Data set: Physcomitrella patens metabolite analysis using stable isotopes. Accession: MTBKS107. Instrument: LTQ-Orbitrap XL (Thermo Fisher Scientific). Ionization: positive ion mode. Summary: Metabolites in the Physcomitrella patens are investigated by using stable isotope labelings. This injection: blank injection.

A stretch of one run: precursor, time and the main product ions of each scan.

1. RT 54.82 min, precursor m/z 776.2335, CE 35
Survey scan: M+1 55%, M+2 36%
30-100% | 280.9898,355.0468,428.9589,444.7563,502.8189,518.5986,740.6180,757.5188,759.5332
5-30% | 267.0426,298.3636,341.1813,370.8615,411.2157,520.2875,521.2662,524.4720,561.4960,615.7117,631.8075,673.1065,712.6773,715.0915,729.4205,738.8055,739.6906,744.9946,758.7458

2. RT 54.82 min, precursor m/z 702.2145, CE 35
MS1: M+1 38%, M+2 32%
30-100% | 370.9263,429.1075,445.0346,665.4710,683.6107,684.4720
5-30% | 267.1514,280.9815,297.0977,341.0380,355.1136,431.2617,432.3778,444.4056,491.1588,503.2111,505.8858,616.4814,621.9107,635.3430,638.0806,641.6481,642.6516,644.4768,650.8456,655.0302,655.7881,666.2966

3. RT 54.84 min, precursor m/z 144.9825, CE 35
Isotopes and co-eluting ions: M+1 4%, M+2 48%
30-100% | 103.8713
0-5% | 104.9457

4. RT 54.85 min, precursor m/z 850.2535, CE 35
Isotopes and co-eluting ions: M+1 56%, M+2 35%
30-100% | 355.1956,814.4758
5-30% | 267.0452,281.1151,297.0077,324.9812,370.9990,388.6672,428.9351,445.2085,502.7270,518.9916,522.0031,545.7157,576.9029,619.5714,636.5106,675.4551,718.4145,747.1168,760.0208,761.3882,785.8267,789.7009,831.4161,832.2537
0-5% | 719.8150,788.6321

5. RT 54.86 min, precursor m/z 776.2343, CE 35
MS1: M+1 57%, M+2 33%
30-100% | 281.1270,370.9370,428.8846,444.9849,502.8946,739.7845,740.5163,757.6918,758.7807,759.5088
5-30% | 223.2085,266.9080,284.9550,296.8958,355.0938,519.2772,520.7802,587.5056,602.6484,618.1834,647.4819,687.7557,714.2340,715.4532,716.5225,717.5032,729.9149,744.5875

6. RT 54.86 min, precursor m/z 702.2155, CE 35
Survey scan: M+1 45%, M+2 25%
30-100% | 355.0935,371.0194,429.0931,445.0110,641.7668,666.5212,683.5396
5-30% | 223.0206,266.9303,281.1045,296.8029,314.3701,341.1135,365.3241,433.3089,518.9243,573.5765,597.4871,601.5671,613.6216,620.6138,653.1075,655.7868,665.5406,667.3127,682.6569,684.5032,685.4636

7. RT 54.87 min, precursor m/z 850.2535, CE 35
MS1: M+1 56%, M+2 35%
30-100% | 355.2789,801.3869,815.2795
5-30% | 281.2298,326.1921,356.2369,371.0366,381.1705,411.3619,428.9928,446.0625,503.3543,535.0152,557.7086,561.5123,577.6912,595.5829,601.2565,621.6666,643.1092,662.6900,676.4968,679.9858,770.7609,786.9543,787.6102,790.5962,832.8652

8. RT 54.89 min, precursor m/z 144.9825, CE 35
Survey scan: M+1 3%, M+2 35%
30-100% | 103.9227
0-5% | 104.8911

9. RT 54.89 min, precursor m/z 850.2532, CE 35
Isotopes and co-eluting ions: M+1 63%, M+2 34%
30-100% | 281.2015,355.1749,371.0135,429.0013,814.1345
5-30% | 266.9076,311.2540,341.2293,445.1125,449.5357,502.9270,505.5076,535.5206,573.1812,576.8365,649.4743,727.8065,761.2329,778.3521,791.7963,800.0923,803.5671,804.5084,805.6390,814.8491,817.1981,819.2324,831.7828

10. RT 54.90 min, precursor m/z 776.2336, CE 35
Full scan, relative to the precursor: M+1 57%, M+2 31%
30-100% | 281.1049,341.1398,371.1437,429.0461,445.1665,502.8980,739.9943,740.7534,757.4358,758.6343,759.5413
5-30% | 266.9940,269.0381,296.9425,353.2593,355.1369,519.0716,520.1417,573.7341,603.4818,613.4116,617.5353,645.6080,675.5854,687.4439,715.6290,730.5788,731.5408

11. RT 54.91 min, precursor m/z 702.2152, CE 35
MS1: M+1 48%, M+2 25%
30-100% | 371.0403,428.9865,445.1119,666.1992,683.5778
5-30% | 267.1024,281.1798,335.2269,340.9947,355.1110,433.2476,489.5242,502.1150,513.0977,518.6024,613.4418,619.9335,627.4166,639.4058,641.4277,642.4787,643.5119,644.2420,656.0246,657.8352,658.9119,667.1729,684.5477

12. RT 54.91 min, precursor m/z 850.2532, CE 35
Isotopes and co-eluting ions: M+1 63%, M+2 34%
30-100% | 355.1587,356.1974,815.5271
5-30% | 282.0905,342.0187,371.2946,403.4316,429.2783,444.9377,445.7979,457.3159,502.6119,503.4213,546.5692,547.5595,594.1614,643.7426,661.2261,661.9363,720.7067,766.4263,792.1609,799.7278,801.3024,814.5982,819.4016,832.4300,833.4857

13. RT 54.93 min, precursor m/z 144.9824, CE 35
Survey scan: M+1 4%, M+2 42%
30-100% | 103.8608
0-5% | 105.0369

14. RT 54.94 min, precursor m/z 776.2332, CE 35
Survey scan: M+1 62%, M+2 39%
30-100% | 281.0911,355.1014,429.1429,502.8592,740.4632,757.5722,758.5073,759.5229
5-30% | 249.0797,264.9602,267.0928,325.0869,340.8635,371.1776,405.2731,444.9493,519.0741,545.4739,605.3400,673.2919,685.5989,686.9025,711.5493,715.5560,716.7277,717.7154,731.7268,739.4183

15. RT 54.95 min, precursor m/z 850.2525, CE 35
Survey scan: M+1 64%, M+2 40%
30-100% | 281.1252,355.0466,814.2170
5-30% | 267.0320,325.1316,327.2187,341.0049,370.7827,403.0995,429.3395,444.9352,485.0296,502.9551,567.4387,576.0280,659.4428,662.4001,677.0679,689.4059,717.4858,719.6543,735.6094,765.5742,768.6924,789.4353,814.9171,831.4006,833.3981

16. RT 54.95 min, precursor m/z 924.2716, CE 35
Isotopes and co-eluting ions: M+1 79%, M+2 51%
30-100% | 340.9552,355.1356,429.0081,887.6045,888.3857,906.1396
5-30% | 325.1196,371.1311,445.1380,473.5278,500.4231,518.8958,520.2015,601.4974,639.5993,649.2722,703.4727,716.4416,775.4268,789.9064,801.4348,824.7639,835.1857,837.8494,862.0045,863.2779,879.4483,906.9080

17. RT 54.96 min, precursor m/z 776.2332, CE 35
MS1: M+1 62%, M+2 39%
30-100% | 281.1061,371.1027,503.8004,716.6445,741.3983,745.3036,758.6249,760.0926
5-30% | 249.0055,268.2954,282.1187,355.1491,429.1833,430.0878,444.9842,446.0717,503.0941,519.7218,523.1065,603.5402,605.1384,687.7345,695.6354,699.4714,713.7026,714.7723,717.6222,731.7087

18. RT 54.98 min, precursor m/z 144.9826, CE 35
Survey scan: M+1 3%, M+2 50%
30-100% | 103.9053

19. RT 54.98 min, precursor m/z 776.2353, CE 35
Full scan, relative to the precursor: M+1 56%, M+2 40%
30-100% | 281.1348,370.9256,428.9841,502.8747,740.3118,741.0864,759.4847
5-30% | 267.1158,297.0247,341.0769,355.1241,375.3983,388.0844,443.3304,444.8900,518.9297,527.0144,575.1950,631.3614,673.4775,675.6251,715.4739,717.4706,729.6315,730.6829,739.5720,757.5601,758.5969

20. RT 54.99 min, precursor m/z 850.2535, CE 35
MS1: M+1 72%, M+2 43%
30-100% | 281.1024,355.1366,814.5366
5-30% | 251.1335,267.1775,269.1209,297.1192,340.8549,370.8751,429.0203,435.4773,444.6846,502.9121,535.9334,576.8082,615.6318,619.4836,625.8214,633.9276,743.4189,748.0394,775.6810,789.5234,791.5615,800.5191,805.0858,813.6344,831.4340

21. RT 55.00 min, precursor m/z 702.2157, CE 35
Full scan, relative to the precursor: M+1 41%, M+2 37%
30-100% | 371.0072,428.9888,444.9609,666.4257
5-30% | 223.1465,266.9863,281.2592,296.8526,314.7242,341.1648,355.1287,395.9739,501.4552,520.4813,571.2325,601.5400,613.0333,625.7090,641.3637,642.5497,643.5294,650.3083,652.0302,655.5793,656.6335,682.8244,683.4654,684.4036

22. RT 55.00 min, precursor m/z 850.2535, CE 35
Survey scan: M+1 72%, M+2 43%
30-100% | 355.1349,356.1219,814.4772,815.4841,832.4699
5-30% | 268.3311,281.0762,341.2661,371.0255,372.1072,377.4615,416.2891,445.9831,503.0661,503.8226,574.8600,647.7015,663.7343,684.4939,708.2694,741.6204,746.4323,783.5084,787.6595,790.5622,802.1885,804.3140,833.4158

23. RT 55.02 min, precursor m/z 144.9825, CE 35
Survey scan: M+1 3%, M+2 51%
30-100% | 103.9225
0-5% | 104.9762

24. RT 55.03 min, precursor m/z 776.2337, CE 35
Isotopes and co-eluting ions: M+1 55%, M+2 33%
30-100% | 280.9683,371.0930,445.1384,502.8804,715.6497,717.0089,740.5666,757.6235
5-30% | 249.0693,267.2286,296.8288,341.0831,355.1677,429.0200,429.7221,518.4282,557.9842,573.5492,655.1290,686.5894,687.7022,717.6965,729.4526,730.4264,732.6196,739.6443,758.5051,759.4854

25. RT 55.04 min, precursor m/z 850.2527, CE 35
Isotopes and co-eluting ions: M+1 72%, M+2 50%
30-100% | 281.0291,355.1769,814.5657
5-30% | 267.1102,297.2138,325.1493,341.0736,429.1389,445.1365,502.8091,519.1879,545.6466,549.3729,576.5850,592.6500,621.4297,649.4323,675.6271,690.9832,775.6025,788.5159,790.7950,800.6031,801.2061,803.6512,804.7018,813.6386,832.5417

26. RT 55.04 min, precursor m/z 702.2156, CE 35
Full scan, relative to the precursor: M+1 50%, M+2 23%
30-100% | 355.0558,370.9153,428.9633,445.0649,666.5173,683.4486
5-30% | 207.1006,266.9770,281.3469,341.1086,347.4191,433.1246,511.6993,518.7074,560.2436,602.3648,639.5825,641.5572,642.7649,643.5931,645.6358,655.2967,656.4232,657.7180,665.4847,667.2770,684.3042,685.4493

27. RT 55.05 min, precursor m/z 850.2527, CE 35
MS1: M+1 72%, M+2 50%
30-100% | 355.0739,356.1936,503.0587,769.3978,815.1707
5-30% | 267.8715,281.1415,282.1725,371.0494,430.0277,445.0270,445.9476,510.4141,567.4510,587.1988,597.0594,605.5317,606.3429,653.3718,676.9083,745.5750,770.0834,783.8932,801.4433,805.2420,806.6343,815.9108,833.4843

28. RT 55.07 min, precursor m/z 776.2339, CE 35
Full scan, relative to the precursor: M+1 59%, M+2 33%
30-100% | 267.0930,281.2503,297.0328,355.0569,370.9833,429.0383,444.8030,503.1121,715.5413,739.9875,740.6478,757.4785,759.4066
5-30% | 325.0814,341.0969,405.3472,447.1069,487.5473,502.4515,518.9611,519.8429,618.4592,629.3417,646.4913,687.7056,714.1362,717.6299,741.3308

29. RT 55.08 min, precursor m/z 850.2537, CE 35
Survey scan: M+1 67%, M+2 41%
30-100% | 355.0942,814.4184
5-30% | 266.9072,281.1180,341.1038,370.9008,429.0558,445.1775,502.1793,502.9100,518.1455,576.8290,619.6124,626.4827,762.5294,775.9318,789.6874,791.7667,803.4586,804.6310,832.4393
0-5% | 546.7520,552.4860,661.5475,721.2166,741.2344,771.1647,815.2042

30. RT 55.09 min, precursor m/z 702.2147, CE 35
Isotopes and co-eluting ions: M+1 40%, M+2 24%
30-100% | 355.1401,370.9491,428.8715,444.9680,641.6470,643.4801,666.2654,666.8998,683.6528,684.6440
5-30% | 207.1388,223.1436,267.0037,281.0495,337.0697,341.0009,431.2751,571.4568,613.5256,637.1304,639.3828,648.8364,649.9911,650.8173,653.1989,655.3704,657.7617,665.4036

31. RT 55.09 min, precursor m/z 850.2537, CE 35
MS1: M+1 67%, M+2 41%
30-100% | 281.1030,355.1371,577.5573,801.3609,814.8151,815.6641,832.4415
5-30% | 282.0759,341.3322,342.2198,356.2760,371.1068,372.0919,429.1735,430.0833,445.0506,446.0981,503.9962,520.0677,535.4213,670.8558,700.9244,727.9911,751.1661,765.8174,769.4137,776.7941,833.2175

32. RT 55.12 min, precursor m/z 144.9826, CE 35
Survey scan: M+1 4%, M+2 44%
30-100% | 103.9171

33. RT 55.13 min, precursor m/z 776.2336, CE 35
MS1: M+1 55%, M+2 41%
30-100% | 281.0714,370.8789,429.0962,502.8250,739.5751,740.2435,740.9206,757.3691
5-30% | 251.0166,341.1147,355.2477,433.2968,439.3385,444.8412,474.1099,493.6537,518.7761,521.2269,547.7823,643.2443,659.5200,713.3104,715.4609,716.2158,717.6199,730.4073,758.4417,759.3514

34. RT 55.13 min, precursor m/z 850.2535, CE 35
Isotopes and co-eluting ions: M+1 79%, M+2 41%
30-100% | 341.1955,355.0079,371.0135,428.9614,445.0674,502.7344,813.8176,814.5722
5-30% | 281.0790,311.3648,325.1041,515.5507,518.8824,576.3042,601.5502,647.1304,670.8049,677.8494,720.5594,735.1155,769.6038,775.7406,789.6191,790.7047,800.6685,818.5565,831.6814,832.8599

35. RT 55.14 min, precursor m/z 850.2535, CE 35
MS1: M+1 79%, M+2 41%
30-100% | 281.1883,355.1782,356.1723,769.2230,814.7659,815.6262,832.3312
5-30% | 267.3022,282.2453,341.1741,372.1371,429.2435,445.0274,446.0029,503.9636,552.0834,576.8510,577.6666,579.8033,719.5626,734.7669,748.4433,751.5428,761.8713,763.5865,790.7656,805.2158,833.3980

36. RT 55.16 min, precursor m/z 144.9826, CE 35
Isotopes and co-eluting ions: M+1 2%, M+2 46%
30-100% | 104.0238

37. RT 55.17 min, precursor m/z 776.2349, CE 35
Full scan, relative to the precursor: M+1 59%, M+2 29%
30-100% | 281.0918,341.1094,355.1978,371.0967,429.0211,444.8806,502.8811,715.4830,717.5461,739.9656,740.6920,757.4585,759.5616
5-30% | 223.0282,249.1068,296.9301,518.9607,521.0572,533.6329,576.7658,630.9911,673.7338,711.6318,713.5736,718.5727,727.4965,730.7891,758.5591

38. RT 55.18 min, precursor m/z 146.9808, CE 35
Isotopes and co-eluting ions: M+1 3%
30-100% | 106.0120

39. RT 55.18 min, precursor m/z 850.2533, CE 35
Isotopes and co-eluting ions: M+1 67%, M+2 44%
30-100% | 281.1149,355.0910,813.9081,814.6228
5-30% | 248.9501,263.1347,297.0953,340.9104,370.8051,429.0089,445.0627,492.4659,502.8314,519.0536,576.7813,676.6860,741.7191,748.8692,749.8174,761.4037,789.5126,803.7827,831.4374,832.7095
0-5% | 285.2790,555.4821,645.5624,802.3651

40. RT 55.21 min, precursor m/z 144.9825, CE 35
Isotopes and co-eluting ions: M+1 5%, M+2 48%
30-100% | 103.8997

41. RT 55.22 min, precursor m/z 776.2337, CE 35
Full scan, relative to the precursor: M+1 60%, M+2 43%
30-100% | 267.1277,281.1237,341.0247,371.0460,428.9731,445.1323,502.9847,518.6920,740.8073,757.5462,759.5626
5-30% | 251.2243,269.1895,285.0401,355.2114,388.7294,415.0261,521.2557,533.0256,545.6176,569.3689,661.6990,702.5805,715.2659,717.5602,730.7889,739.7065,758.8692

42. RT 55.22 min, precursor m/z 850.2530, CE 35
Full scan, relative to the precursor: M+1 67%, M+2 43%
30-100% | 281.1262,355.2219,444.7515,502.9094,814.1546,831.4316
5-30% | 266.9383,340.9920,371.0227,429.0455,449.7227,536.9747,576.2872,603.3042,605.5318,661.5447,677.5351,745.4698,768.8375,787.2305,789.5967,790.4797,800.4528,801.4474,803.3098,804.5613,814.7560,832.2878

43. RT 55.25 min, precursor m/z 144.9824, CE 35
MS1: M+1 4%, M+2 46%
30-100% | 103.9233

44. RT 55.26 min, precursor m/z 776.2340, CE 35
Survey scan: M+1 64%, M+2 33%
30-100% | 281.2183,429.0105,502.9338,740.5505,759.1169
5-30% | 266.9855,268.2407,297.0342,341.2281,355.2531,371.0648,445.0426,518.5175,521.3410,539.4305,543.4879,589.7427,603.4185,617.6488,631.5312,712.4864,715.6274,716.6891,729.2833,739.4363,757.4392,758.2585,759.7867

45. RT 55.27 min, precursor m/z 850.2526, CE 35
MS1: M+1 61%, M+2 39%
30-100% | 355.1522,814.5375
5-30% | 251.1441,265.2453,281.1367,340.9718,370.8870,428.8769,435.1813,445.1981,487.5896,502.8748,536.1402,576.3773,594.9644,661.6296,704.2162,719.1834,733.2794,750.2845,772.7772,775.6673,786.5112,789.4699,790.6003,805.6812,813.9300,815.5331

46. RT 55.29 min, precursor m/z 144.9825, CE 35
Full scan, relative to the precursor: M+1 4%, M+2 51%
30-100% | 103.9286

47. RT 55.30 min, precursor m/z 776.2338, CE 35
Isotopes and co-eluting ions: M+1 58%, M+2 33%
30-100% | 281.1176,428.9163,444.7990,502.8220,739.8813,740.5719,759.4472
5-30% | 248.9850,267.1071,298.6857,341.0749,355.1331,370.9434,518.8943,521.5095,559.4022,574.4541,688.7459,713.6235,715.1924,715.7988,717.7524,718.5489,729.8179,730.5600,743.2665,757.5488,758.7733

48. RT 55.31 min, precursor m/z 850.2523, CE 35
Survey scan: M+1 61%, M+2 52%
30-100% | 355.0898,814.6976
5-30% | 266.9879,280.9940,325.2739,341.0879,371.0837,372.7839,428.5096,429.1715,444.5242,445.1972,462.8166,501.4076,502.8898,576.5010,600.0730,745.4921,749.6984,761.4152,764.2498,773.1302,789.9241,798.6233,803.1051,813.5300,831.5154,832.4020

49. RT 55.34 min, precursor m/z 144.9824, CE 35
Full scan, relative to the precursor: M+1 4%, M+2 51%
30-100% | 103.9592

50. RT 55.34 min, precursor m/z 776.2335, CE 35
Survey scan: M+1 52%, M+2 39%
30-100% | 281.1447,429.0351,444.9771,502.8568,715.4622,740.4658
5-30% | 248.9410,267.0383,296.9846,321.3204,341.0506,354.9808,370.9493,463.4341,519.0049,605.2968,675.6002,716.5740,717.4213,724.1003,729.6252,730.9844,738.9896,739.6684,757.4351,758.3638,759.3691,760.6299

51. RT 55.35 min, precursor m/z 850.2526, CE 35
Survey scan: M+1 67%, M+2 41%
30-100% | 355.0308,814.3514
5-30% | 251.0420,267.1352,281.1440,325.2199,341.0047,370.9902,428.5034,429.1334,445.1003,503.0029,518.7785,545.6327,559.4388,575.4002,576.4352,577.0726,661.7632,749.8560,786.4789,789.4723,790.5424,798.7067,804.9823,815.0565,831.5086,832.5332
